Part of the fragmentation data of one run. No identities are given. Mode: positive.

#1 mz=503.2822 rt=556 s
 Peak m/z     Abund
-------------------
 231.1344        14
 269.1685         9
 333.1573        13
 357.1716        14
 411.2740        12
 445.4029        20
 457.2922        14
 458.2787         9
 501.3305         9
 503.2811       100

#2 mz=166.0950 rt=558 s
 Peak m/z     Abund
-------------------
 125.0831        23
 166.0980       100

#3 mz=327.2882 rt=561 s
 Peak m/z     Abund
-------------------
 109.0966        13
 185.8978        16
 271.0810        20
 307.2250        20
 325.1190         9
 327.2874       100

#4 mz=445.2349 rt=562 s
 Peak m/z     Abund
-------------------
 242.0432        12
 277.0555        17
 353.2310         6
 374.1178        11
 399.2333        12
 443.2902        12
 443.3124        15
 445.2329       100

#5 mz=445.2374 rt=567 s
 Peak m/z     Abund
-------------------
 197.0679        28
 227.1212       100
 237.1010        30
 277.0588        83
 359.1978        38
 399.2379        93
 401.1849        18
 443.3127        45

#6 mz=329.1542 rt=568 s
 Peak m/z     Abund
-------------------
 250.9907        12
 270.2732        15
 283.1574        17
 327.1462        11
 327.1696        12
 329.1566       100

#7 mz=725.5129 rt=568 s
 Peak m/z     Abund
-------------------
 198.9646         9
 209.1168         5
 299.2570         6
 327.2664         5
 361.1193         5
 483.2878        16
 551.3336         5
 663.4460        10
 685.4417         8
 725.5138       100

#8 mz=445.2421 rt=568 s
 Peak m/z     Abund
-------------------
 107.9678        16
 123.1142         6
 290.8476         8
 351.1782        16
 352.1921         5
 384.0328        10
 385.2255        12
 399.2422        12
 443.2777         7
 445.2356       100

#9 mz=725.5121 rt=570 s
 Peak m/z     Abund
-------------------
 248.0892         7
 383.1154        10
 483.2829        16
 484.2834        10
 495.2648         9
 551.3316         8
 663.4536         9
 664.4603        12
 685.4424        10
 725.5157       100

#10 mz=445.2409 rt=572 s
 Peak m/z     Abund
-------------------
 195.0642         7
 399.2328        12
 428.2357        13
 443.3289        15
 445.2401       100

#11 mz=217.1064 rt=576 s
 Peak m/z     Abund
-------------------
 216.1191        12
 216.7378        13
 217.1015       100
 217.3130         3

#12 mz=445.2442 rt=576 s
 Peak m/z     Abund
-------------------
  97.0602        12
 107.9700        12
 113.1286        14
 249.1470        11
 257.0999        15
 277.0775        13
 277.1473        17
 284.8191        15
 443.3342        14
 445.2395       100

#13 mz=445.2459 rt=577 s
 Peak m/z     Abund
-------------------
 107.9650       100
 225.1404        46
 319.1099        86
 338.0480        30
 440.2576        23
 443.2697        55
 443.3069        91

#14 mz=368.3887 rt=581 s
 Peak m/z     Abund
-------------------
  87.0429        92
 174.9752        85
 231.0279        75
 257.0791        56
 265.0795        56
 266.2797        56
 286.9154        41
 290.1659       100
 312.7654        51

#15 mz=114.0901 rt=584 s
 Peak m/z     Abund
-------------------
 114.0073         4
 114.0303        10
 114.0900       100

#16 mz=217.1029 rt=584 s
 Peak m/z     Abund
-------------------
 157.0878         9
 174.9588        12
 217.1025       100

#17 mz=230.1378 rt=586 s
 Peak m/z     Abund
-------------------
 193.8324         5
 230.1374       100

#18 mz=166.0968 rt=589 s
 Peak m/z     Abund
-------------------
  97.0708         3
 124.0869        14
 166.0944       100

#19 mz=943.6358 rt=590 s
 Peak m/z     Abund
-------------------
 233.1778         3
 541.5096         3
 579.5356         3
 645.3385        26
 646.3800         6
 673.3802         5
 701.4034         7
 702.3938         4
 729.4160         3
 943.6329       100

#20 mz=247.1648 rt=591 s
 Peak m/z     Abund
-------------------
  80.9539        14
 124.0344        14
 124.0861       100
 125.0886        52
 148.0834        36
 149.0989        13
 189.1097        13
 206.1249        15
 207.1286        17
 247.1624        90

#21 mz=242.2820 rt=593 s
 Peak m/z     Abund
-------------------
 117.9769        20
 165.1276        15
 242.2824       100

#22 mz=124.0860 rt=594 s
 Peak m/z     Abund
-------------------
 105.9511         1
 124.0857       100

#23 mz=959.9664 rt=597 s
 Peak m/z     Abund
-------------------
 302.1646         7
 319.8660         8
 673.5422         7
 713.9604         6
 741.4014         5
 921.9415         4
 946.2039         7
 951.7823         4
 958.0035         5
 959.9679       100

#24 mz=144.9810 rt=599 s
 Peak m/z     Abund
-------------------
  83.0596         8
  84.9572        21
 115.9667        16
 116.9501         9
 120.9746        10
 121.9665       100
 129.9828         9
 130.9367         8
 138.9906         9
 144.9803        68

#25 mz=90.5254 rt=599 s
 Peak m/z     Abund
-------------------
  79.0164       100
  84.9414        48
  87.0245        26
  88.5007        62

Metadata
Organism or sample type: Staphylococcus aureus
Acquired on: maXis
Clinical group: atopic dermatitis
Extract: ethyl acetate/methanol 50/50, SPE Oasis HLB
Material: bacterial isolate extract
Project: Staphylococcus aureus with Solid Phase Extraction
